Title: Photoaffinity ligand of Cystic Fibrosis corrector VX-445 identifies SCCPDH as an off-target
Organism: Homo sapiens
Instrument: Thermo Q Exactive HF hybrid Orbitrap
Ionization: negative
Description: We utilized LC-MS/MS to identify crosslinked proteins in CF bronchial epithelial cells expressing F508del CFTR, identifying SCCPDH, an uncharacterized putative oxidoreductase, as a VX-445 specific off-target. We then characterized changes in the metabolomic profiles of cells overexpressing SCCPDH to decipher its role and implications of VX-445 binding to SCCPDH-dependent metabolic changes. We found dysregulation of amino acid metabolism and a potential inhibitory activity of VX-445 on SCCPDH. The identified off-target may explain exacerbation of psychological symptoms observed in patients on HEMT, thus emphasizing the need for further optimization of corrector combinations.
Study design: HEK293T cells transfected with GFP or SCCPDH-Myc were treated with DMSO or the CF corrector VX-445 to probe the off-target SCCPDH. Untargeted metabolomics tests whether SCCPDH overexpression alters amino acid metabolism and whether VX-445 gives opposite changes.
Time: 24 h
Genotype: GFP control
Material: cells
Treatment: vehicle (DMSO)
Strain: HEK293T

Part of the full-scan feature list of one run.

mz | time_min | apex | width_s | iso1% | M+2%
216.896 | 10.40 | 2.4e4 | 2 | - | -
262.902 | 10.41 | 9.3e4 | 4 | - | -
102.988 | 10.41 | 6.8e4 | 8 | - | -
100.933 | 10.41 | 4.8e4 | 8 | - | -
389.938 | 10.41 | 2.8e4 | 4 | - | -
194.927 | 10.41 | 1.3e5 | 4 | - | -
136.939 | 10.41 | 1.2e5 | 2 | 13 | 14
134.046 | 10.41 | 6.5e4 | 12 | - | -
398.852 | 10.41 | 3.2e4 | 5 | - | -
618.061 | 10.41 | 2.9e4 | 4 | 41 | -
394.012 | 10.41 | 2.5e4 | 5 | - | -
232.922 | 10.41 | 2.4e4 | 6 | - | -
704.042 | 10.42 | 5.5e4 | 4 | - | -
212.938 | 10.42 | 3.6e4 | 4 | - | -
371.009 | 10.42 | 2.4e4 | 5 | - | -
158.940 | 10.42 | 2.4e4 | 8 | - | -
158.981 | 10.42 | 5.3e4 | 6 | - | -
158.974 | 10.43 | 7.3e4 | 4 | - | -
165.935 | 10.43 | 9.0e4 | 2 | - | -
98.956 | 10.44 | 2.4e5 | 2 | - | -
158.975 | 10.45 | 5.7e4 | 3 | - | -
349.054 | 10.46 | 2.4e4 | 8 | - | -
159.981 | 10.47 | 1.1e5 | 3 | - | -
248.077 | 10.48 | 3.0e4 | 14 | - | -
78.959 | 10.49 | 1.9e5 | 2 | - | -
132.867 | 10.51 | 7.6e4 | 5 | - | -
112.985 | 10.51 | 1.6e5 | 4 | - | -
104.025 | 10.53 | 3.5e4 | 8 | - | -
112.985 | 10.54 | 1.6e5 | 2 | - | -
174.955 | 10.54 | 2.3e5 | 8 | - | -
78.959 | 10.56 | 2.1e5 | 5 | - | -
711.222 | 10.56 | 3.3e4 | 6 | - | -
174.955 | 10.56 | 2.6e5 | 2 | - | -
259.022 | 10.57 | 2.2e5 | 7 | 7 | -
112.985 | 10.58 | 1.7e5 | 3 | - | -
174.955 | 10.59 | 2.6e5 | 1 | - | -
132.867 | 10.61 | 9.7e4 | 11 | - | -
104.025 | 10.61 | 3.6e4 | 8 | - | -
109.040 | 10.62 | 3.1e4 | 10 | - | -
89.024 | 10.63 | 2.8e5 | 8 | - | -
191.019 | 10.64 | 1.6e5 | 1 | - | -
160.975 | 10.65 | 5.2e4 | 2 | - | -
112.985 | 10.68 | 1.9e5 | 6 | - | -
91.030 | 10.68 | 2.5e4 | 3 | - | -
160.975 | 10.69 | 4.1e4 | 8 | - | -
91.030 | 10.70 | 2.6e4 | 1 | - | -
132.867 | 10.70 | 8.0e4 | 2 | - | -
112.985 | 10.72 | 2.0e5 | 4 | - | -
78.959 | 10.72 | 2.3e5 | 7 | - | -
106.040 | 10.73 | 3.6e4 | 20 | - | -
587.030 | 10.74 | 4.3e4 | 8 | - | -
231.931 | 10.75 | 5.5e4 | 23 | - | -
425.081 | 10.76 | 1.1e5 | 6 | 14 | 10
111.008 | 10.77 | 3.3e4 | 7 | - | -
158.978 | 10.78 | 1.9e5 | 3 | - | -
195.050 | 10.79 | 3.1e4 | 31 | - | -
91.030 | 10.79 | 2.7e4 | 3 | - | -
134.046 | 10.79 | 5.8e4 | 27 | - | -
109.040 | 10.79 | 3.6e4 | 39 | - | -
685.009 | 10.79 | 2.5e4 | 9 | - | -
89.024 | 10.79 | 2.8e5 | 7 | - | -
112.985 | 10.79 | 2.0e5 | 12 | - | -
78.959 | 10.80 | 2.2e5 | 2 | - | -
111.008 | 10.82 | 3.2e4 | 4 | - | -
89.024 | 10.84 | 2.6e5 | 1 | - | -
536.069 | 10.85 | 2.9e4 | 5 | - | -
89.024 | 10.86 | 2.6e5 | 4 | - | -
78.959 | 10.86 | 2.2e5 | 4 | - | -
111.008 | 10.86 | 2.9e4 | 3 | - | -
176.935 | 10.87 | 3.0e4 | 29 | - | -
164.956 | 10.87 | 3.0e4 | 30 | - | -
216.928 | 10.89 | 3.1e4 | 28 | - | -
78.959 | 10.89 | 2.2e5 | 15 | - | -
91.030 | 10.89 | 2.8e4 | 25 | - | -
353.004 | 10.91 | 5.7e4 | 7 | - | -
588.076 | 10.93 | 1.1e5 | 6 | 17 | -
194.946 | 10.94 | 5.2e4 | 23 | - | -
133.013 | 10.94 | 4.1e4 | 29 | - | -
104.025 | 10.94 | 3.7e4 | 23 | - | -
402.995 | 10.94 | 1.2e5 | 29 | - | -
111.008 | 10.96 | 4.2e4 | 9 | - | -
633.128 | 10.96 | 2.9e4 | 6 | 22 | -
158.978 | 10.98 | 1.1e5 | 3 | - | -
427.026 | 10.98 | 3.2e4 | 44 | - | -
192.023 | 10.99 | 3.6e4 | 21 | - | -
89.024 | 11.01 | 2.7e5 | 8 | - | -
106.040 | 11.01 | 5.1e4 | 12 | - | -
134.046 | 11.02 | 5.8e4 | 3 | - | -
194.946 | 11.02 | 5.1e4 | 5 | - | -
132.867 | 11.04 | 6.5e4 | 6 | - | -
175.959 | 11.07 | 7.3e4 | 2 | - | -
134.046 | 11.09 | 5.5e4 | 3 | 7 | -
132.867 | 11.10 | 6.8e4 | 8 | - | -
90.010 | 11.10 | 5.2e4 | 2 | - | -
174.950 | 11.10 | 3.0e4 | 6 | - | -
118.965 | 11.11 | 8.6e4 | 3 | - | -
174.959 | 11.11 | 2.9e4 | 2 | - | -
174.960 | 11.12 | 3.5e4 | 10 | - | -
175.959 | 11.12 | 1.7e5 | 3 | - | -
95.025 | 11.12 | 3.3e4 | 102 | - | -
226.927 | 11.12 | 1.0e5 | 22 | - | -
164.926 | 11.12 | 4.6e4 | 19 | - | -
178.948 | 11.13 | 1.3e5 | 2 | - | -
434.872 | 11.13 | 1.3e5 | 7 | - | -
90.010 | 11.13 | 5.3e4 | 2 | - | -
178.977 | 11.13 | 2.4e4 | 6 | - | -
118.965 | 11.13 | 9.8e4 | 4 | - | -
570.796 | 11.13 | 3.6e4 | 7 | - | -
509.975 | 11.13 | 2.8e4 | 13 | 18 | -
372.901 | 11.14 | 4.1e4 | 13 | - | -
502.860 | 11.14 | 3.6e4 | 9 | - | -
206.972 | 11.14 | 3.2e4 | 6 | - | -
89.024 | 11.14 | 2.8e5 | 3 | - | -
112.985 | 11.14 | 1.8e5 | 4 | - | -
107.025 | 11.15 | 4.5e4 | 9 | - | -
78.959 | 11.16 | 1.8e5 | 2 | - | -
564.830 | 11.16 | 6.1e4 | 7 | - | -
440.838 | 11.16 | 5.1e4 | 9 | - | -
180.973 | 11.16 | 2.4e4 | 10 | - | -
118.965 | 11.16 | 8.9e4 | 3 | - | -
310.880 | 11.16 | 7.3e4 | 14 | - | -
242.943 | 11.16 | 3.8e4 | 20 | - | -
78.959 | 11.17 | 1.8e5 | 8 | - | -
208.917 | 11.17 | 4.5e4 | 17 | - | -
89.024 | 11.18 | 2.7e5 | 6 | - | -
112.985 | 11.19 | 1.8e5 | 4 | - | -
132.867 | 11.19 | 7.3e4 | 3 | - | -
90.010 | 11.19 | 5.6e4 | 7 | - | -
134.046 | 11.22 | 6.0e4 | 14 | - | -
158.978 | 11.23 | 6.7e4 | 18 | - | -
378.867 | 11.23 | 2.6e4 | 18 | - | -
191.019 | 11.23 | 5.8e4 | 2 | - | -
132.867 | 11.24 | 6.8e4 | 1 | - | -
91.030 | 11.24 | 2.5e4 | 6 | - | -
90.010 | 11.25 | 5.7e4 | 5 | - | -
132.867 | 11.27 | 7.2e4 | 2 | - | -
107.025 | 11.27 | 4.2e4 | 3 | - | -
178.948 | 11.28 | 5.0e4 | 13 | - | -
112.985 | 11.28 | 1.8e5 | 3 | - | -
338.989 | 11.30 | 1.3e5 | 11 | 8 | 3
78.959 | 11.34 | 1.8e5 | 7 | - | -
112.985 | 11.34 | 1.7e5 | 7 | - | -
191.019 | 11.35 | 1.4e5 | 5 | - | -
116.928 | 11.36 | 4.7e4 | 8 | - | -
91.030 | 11.36 | 2.4e4 | 3 | - | -
132.867 | 11.37 | 6.1e4 | 2 | - | -
191.019 | 11.38 | 1.8e5 | 1 | - | -
742.070 | 11.38 | 3.1e4 | 7 | 27 | -
604.071 | 11.38 | 1.7e5 | 6 | - | -
191.019 | 11.39 | 2.0e5 | 4 | - | -
605.075 | 11.40 | 2.8e4 | 6 | 37 | -
89.024 | 11.41 | 2.6e5 | 17 | - | -
146.960 | 11.41 | 1.4e5 | 17 | - | -
106.041 | 11.41 | 6.7e4 | 2 | - | -
91.030 | 11.42 | 2.5e4 | 3 | - | -
132.867 | 11.43 | 6.6e4 | 2 | - | -
175.959 | 11.43 | 4.6e4 | 1 | - | -
146.961 | 11.44 | 1.4e5 | 2 | - | -
107.025 | 11.45 | 4.0e4 | 10 | - | -
134.046 | 11.45 | 6.0e4 | 2 | - | -
78.959 | 11.45 | 1.8e5 | 4 | - | -
90.010 | 11.48 | 5.1e4 | 10 | - | -
104.025 | 11.48 | 3.9e4 | 22 | - | -
104.025 | 11.49 | 3.6e4 | 1 | - | -
134.046 | 11.51 | 5.8e4 | 6 | - | -
116.928 | 11.52 | 4.7e4 | 7 | - | -
107.025 | 11.54 | 4.3e4 | 8 | - | -
191.019 | 11.56 | 1.7e5 | 1 | - | -
158.978 | 11.57 | 5.4e4 | 13 | - | -
248.909 | 11.57 | 3.1e4 | 93 | - | -
191.019 | 11.59 | 1.7e5 | 3 | - | -
90.010 | 11.60 | 5.3e4 | 10 | - | -
191.019 | 11.63 | 2.0e5 | 2 | - | -
78.959 | 11.67 | 1.8e5 | 8 | - | -
134.046 | 11.68 | 6.2e4 | 5 | - | -
107.025 | 11.68 | 4.9e4 | 33 | - | -
91.030 | 11.69 | 2.9e4 | 22 | - | -
442.017 | 11.70 | 2.9e4 | 58 | - | -
191.019 | 11.71 | 2.2e5 | 4 | - | -
89.024 | 11.72 | 2.4e5 | 6 | - | -
132.867 | 11.76 | 9.4e4 | 22 | - | -
90.010 | 11.76 | 5.2e4 | 6 | - | -
158.978 | 11.77 | 4.7e4 | 4 | - | -
106.041 | 11.78 | 4.9e4 | 9 | - | -
191.019 | 11.80 | 2.4e5 | 6 | - | -
104.025 | 11.81 | 4.0e4 | 24 | - | -
191.019 | 11.83 | 2.7e5 | 3 | - | -
89.024 | 11.83 | 2.6e5 | 7 | - | -
112.985 | 11.83 | 1.9e5 | 2 | - | -
132.867 | 11.83 | 9.7e4 | 6 | - | -
134.046 | 11.83 | 6.4e4 | 10 | - | -
91.030 | 11.83 | 2.6e4 | 3 | - | -
683.269 | 11.84 | 2.7e4 | 8 | - | -
109.040 | 11.85 | 3.4e4 | 40 | - | -
78.959 | 11.86 | 1.7e5 | 12 | - | -
112.985 | 11.87 | 2.0e5 | 4 | - | -
91.030 | 11.87 | 2.6e4 | 7 | - | -
338.989 | 11.87 | 1.1e5 | 12 | - | -
146.960 | 11.89 | 7.0e4 | 2 | - | -
146.961 | 11.90 | 6.8e4 | 3 | - | -
